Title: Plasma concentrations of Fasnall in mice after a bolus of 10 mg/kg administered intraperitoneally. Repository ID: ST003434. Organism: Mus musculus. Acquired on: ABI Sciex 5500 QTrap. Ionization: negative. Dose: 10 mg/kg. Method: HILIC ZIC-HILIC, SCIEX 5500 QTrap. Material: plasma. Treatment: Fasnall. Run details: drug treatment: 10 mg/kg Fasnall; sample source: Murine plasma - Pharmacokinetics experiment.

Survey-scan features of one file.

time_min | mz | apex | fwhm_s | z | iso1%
0.32 | 227.202 | 3.6e3 | 21 | - | -
1.31 | 269.249 | 4.1e4 | 18 | - | -
1.33 | 255.230 | 1.5e6 | 17 | - | -
1.33 | 253.217 | 5.6e5 | 14 | - | -
1.36 | 227.202 | 1.4e5 | 13 | - | -
1.41 | 78.960 | 2.3e2 | 25 | - | -
1.47 | 143.108 | 5.3e4 | 12 | - | -
2.49 | 227.202 | 2.9e3 | 22 | - | -
2.65 | 73.030 | 4.0e4 | 12 | - | -
2.65 | 88.052 | 1.2e4 | 36 | - | -
3.08 | 87.009 | 6.4e6 | 12 | - | -
3.08 | 71.014 | 7.9e4 | 12 | - | -
3.35 | 62.033 | 3.6e6 | 74 | - | -
3.74 | 147.045 | 2.7e5 | 14 | - | -
3.84 | 78.960 | 2.6e2 | 12 | - | -
4.12 | 44.998 | 1.2e6 | 122 | - | -
4.63 | 78.960 | 3.8e3 | 7 | - | -
4.69 | 78.960 | 3.2e3 | 14 | - | -
5.24 | 78.960 | 6.5e2 | 6 | - | -
5.64 | 120.012 | 8.0e3 | 7 | - | -
5.75 | 78.960 | 2.9e2 | 7 | - | -
5.89 | 102.056 | 2.3e3 | 7 | - | -
5.95 | 79.957 | 9.6e2 | 17 | - | -
6.13 | 120.012 | 2.1e4 | 15 | - | -
6.28 | 102.056 | 2.7e4 | 12 | - | -
6.40 | 79.957 | 7.7e5 | 11 | - | -
6.52 | 88.040 | 1.5e4 | 12 | - | -
6.55 | 128.035 | 8.5e3 | 11 | - | -
6.55 | 115.004 | 3.0e3 | 10 | - | -
6.76 | 73.033 | 1.1e5 | 11 | - | -
6.76 | 99.009 | 1.3e4 | 11 | - | -
6.76 | 115.004 | 3.0e3 | 11 | - | -
7.00 | 115.004 | 2.7e3 | 7 | - | -
7.16 | 120.012 | 4.5e4 | 10 | - | -
7.19 | 74.007 | 1.2e4 | 15 | - | -
7.26 | 120.012 | 2.7e4 | 8 | - | -
7.26 | 88.040 | 1.0e3 | 12 | - | -
7.29 | 115.004 | 2.0e5 | 13 | - | -
7.29 | 71.014 | 5.4e4 | 10 | - | -
7.39 | 71.014 | 5.3e4 | 11 | - | -
7.48 | 120.012 | 5.4e4 | 8 | - | -
7.48 | 79.957 | 3.6e3 | 6 | - | -
8.14 | 87.009 | 2.0e3 | 68 | - | -
8.43 | 71.014 | 4.6e3 | 24 | - | -
8.75 | 111.009 | 2.0e6 | 34 | - | -
9.03 | 173.009 | 3.3e5 | 29 | - | -
